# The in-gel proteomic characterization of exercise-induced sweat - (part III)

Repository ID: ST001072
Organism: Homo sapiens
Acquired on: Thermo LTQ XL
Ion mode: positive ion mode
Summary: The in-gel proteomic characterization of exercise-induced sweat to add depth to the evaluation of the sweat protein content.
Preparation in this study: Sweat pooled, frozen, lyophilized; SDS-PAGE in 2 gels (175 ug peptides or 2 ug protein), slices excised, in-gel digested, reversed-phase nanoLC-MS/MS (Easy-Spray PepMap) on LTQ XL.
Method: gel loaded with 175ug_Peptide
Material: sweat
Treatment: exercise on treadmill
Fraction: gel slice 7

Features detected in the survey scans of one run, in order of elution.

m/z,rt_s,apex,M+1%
1763.341,3024,7.0e3,-
1791.730,3024,5.9e3,-
1570.536,3024,5.7e3,-
1639.535,3034,1.1e4,-
1779.104,3034,1.1e4,-
1780.977,3034,1.1e4,156
1578.316,3034,1.0e4,-
1575.424,3034,9.7e3,-
1575.534,3034,9.4e3,-
1572.758,3034,7.5e3,-
1788.977,3034,7.4e3,-
1774.101,3034,7.1e3,-
1643.535,3042,1.2e4,-
1639.158,3042,1.1e4,-
1779.476,3042,1.0e4,124
1781.604,3042,1.0e4,-
1573.978,3042,9.3e3,-
1641.033,3042,8.3e3,-
1579.091,3052,1.1e4,-
1575.092,3062,9.5e3,-
1577.650,3062,9.1e3,-
1587.424,3062,8.9e3,-
1773.976,3062,7.7e3,-
1694.808,3071,1.1e4,-
1780.603,3071,9.7e3,-
1692.307,3081,1.0e4,-
1567.198,3081,9.8e3,-
1691.508,3091,1.1e4,-
1639.652,3091,7.4e3,-
1587.982,3100,1.1e4,-
1776.228,3100,1.0e4,-
1696.207,3100,9.7e3,-
1579.314,3100,8.6e3,-
1777.849,3100,7.9e3,-
1786.230,3100,6.9e3,119
1785.356,3100,6.7e3,107
1542.823,3100,5.6e3,-
1579.531,3100,4.7e3,-
1784.482,3108,1.0e4,-
1593.207,3108,1.0e4,-
1779.852,3108,7.1e3,-
1574.865,3108,6.8e3,-
1697.807,3108,6.4e3,91
663.006,3118,1.1e4,-
1536.189,3118,9.7e3,-
1688.304,3118,9.4e3,-
1782.605,3118,8.9e3,-
1572.200,3118,8.2e3,-
1567.309,3118,7.1e3,-
1581.091,3118,6.8e3,-
1594.650,3118,6.1e3,-
1693.805,3128,1.0e4,-
1589.097,3128,9.8e3,-
1579.422,3128,9.4e3,-
1688.205,3128,9.2e3,-
1689.705,3128,9.2e3,-
1689.003,3128,8.7e3,120
1575.533,3128,6.9e3,-
1766.596,3128,5.1e3,-
1143.348,3128,4.7e3,-
1788.482,3135,1.1e4,-
1577.310,3135,8.5e3,-
1696.309,3135,7.9e3,147
1695.104,3135,7.0e3,-
1670.786,3135,4.5e3,-
1696.905,3142,9.7e3,77
1539.284,3142,7.4e3,-
1694.607,3142,7.3e3,-
1700.805,3142,6.4e3,-
1574.756,3142,6.3e3,-
356.070,3142,6.2e3,-
1690.509,3142,6.0e3,-
1639.033,3147,8.3e3,-
1574.199,3147,8.2e3,-
1776.970,3147,7.9e3,-
1879.340,3147,7.7e3,-
376.899,3147,7.1e3,-
1538.005,3147,5.3e3,-
1582.315,3147,5.3e3,-
1688.106,3157,9.2e3,-
1695.309,3157,7.8e3,-
1585.875,3157,7.1e3,-
1693.308,3157,6.9e3,-
1576.866,3157,5.5e3,-
1696.708,3167,1.1e4,65
1690.705,3167,9.8e3,-
1777.601,3167,7.7e3,-
1540.916,3167,7.2e3,-
351.176,3175,1.2e4,-
1692.906,3175,9.4e3,-
1696.007,3175,8.2e3,51
1535.095,3175,6.8e3,-
1540.735,3175,6.8e3,-
1587.315,3175,4.7e3,-
1700.107,3182,1.1e4,-
1691.206,3182,8.8e3,121
1696.606,3182,6.3e3,-
1110.837,3182,4.2e3,-
1782.734,3182,3.8e3,-
1691.608,3185,1.0e4,140
1692.008,3185,7.8e3,-
1589.985,3185,6.3e3,-
1698.910,3189,1.0e4,-
1689.908,3189,6.9e3,-
1537.826,3189,6.6e3,-
589.032,3189,5.0e3,-
1541.191,3189,4.5e3,-
453.210,3192,6.9e3,-
1692.707,3196,1.1e4,-
1698.610,3196,9.7e3,-
1695.908,3196,9.4e3,118
351.232,3196,8.5e3,-
1697.109,3196,8.4e3,-
1697.207,3196,8.0e3,-
369.243,3196,6.7e3,-
1537.917,3196,6.4e3,-
1704.805,3196,5.2e3,-
1688.407,3204,1.0e4,-
1580.538,3204,7.9e3,-
1693.607,3211,9.5e3,-
673.051,3211,9.4e3,-
1585.647,3211,5.9e3,-
409.220,3211,3.7e3,-
1695.202,3213,8.7e3,-
1688.008,3213,8.0e3,69
1686.401,3213,7.9e3,-
1688.210,3213,7.8e3,-
668.095,3213,7.4e3,-
1696.506,3213,6.3e3,132
1534.917,3213,5.2e3,-
1875.560,3214,9.3e3,-
1543.463,3214,8.3e3,-
1687.907,3214,7.9e3,-
1537.645,3214,7.7e3,-
415.037,3214,6.5e3,-
1541.919,3214,6.3e3,-
695.033,3214,6.1e3,-
1538.187,3214,3.9e3,-
1685.797,3217,4.6e3,-
1700.014,3222,8.3e3,-
1583.539,3222,7.6e3,-
1639.282,3222,7.5e3,-
479.156,3222,6.4e3,-
1703.511,3222,6.3e3,-
1539.006,3222,6.3e3,-
1584.095,3222,4.4e3,-
1694.609,3229,1.0e4,-
1693.908,3229,1.0e4,-
1687.103,3229,8.9e3,-
1589.542,3229,6.9e3,-
1540.284,3229,6.1e3,-
1536.370,3229,6.0e3,-
1688.806,3229,5.1e3,136
1691.409,3231,1.0e4,-
1688.606,3231,7.9e3,-
418.995,3231,7.5e3,-
1698.507,3231,6.8e3,-
1693.311,3231,5.5e3,125
1582.319,3231,4.9e3,-
1690.811,3234,1.0e4,-
1540.373,3234,9.6e3,-
1586.314,3234,9.5e3,-
1541.554,3234,9.1e3,-
1701.507,3234,9.0e3,-
1784.733,3234,8.4e3,-
1588.647,3234,6.9e3,-
1692.906,3244,1.1e4,-
1542.191,3244,9.5e3,-
1701.911,3244,6.4e3,-
1538.917,3244,6.3e3,-
1543.009,3244,5.9e3,-
1540.826,3244,5.6e3,-
1541.188,3244,5.4e3,-
1542.916,3244,4.7e3,-
1693.509,3249,9.9e3,-
1692.705,3249,7.4e3,-
1701.606,3249,5.8e3,-
1696.609,3249,5.1e3,161
1544.190,3249,3.6e3,-
1586.872,3253,1.1e4,-
1700.203,3253,8.7e3,-
1590.093,3253,7.8e3,79
1695.309,3253,7.4e3,91
1588.426,3253,7.2e3,-
1705.610,3253,6.7e3,-
1691.207,3257,1.1e4,-
1695.510,3257,9.6e3,-
1695.209,3257,9.1e3,-
1687.804,3257,8.3e3,-
1697.210,3257,7.6e3,-
1539.643,3257,7.4e3,-
1700.404,3257,7.2e3,-
1700.508,3257,7.2e3,-
1698.708,3257,5.4e3,-
1536.277,3257,4.5e3,-
1586.651,3264,6.6e3,-
1576.870,3264,6.4e3,-
1585.868,3264,4.8e3,-
1683.400,3264,4.6e3,-
1537.192,3264,4.3e3,-
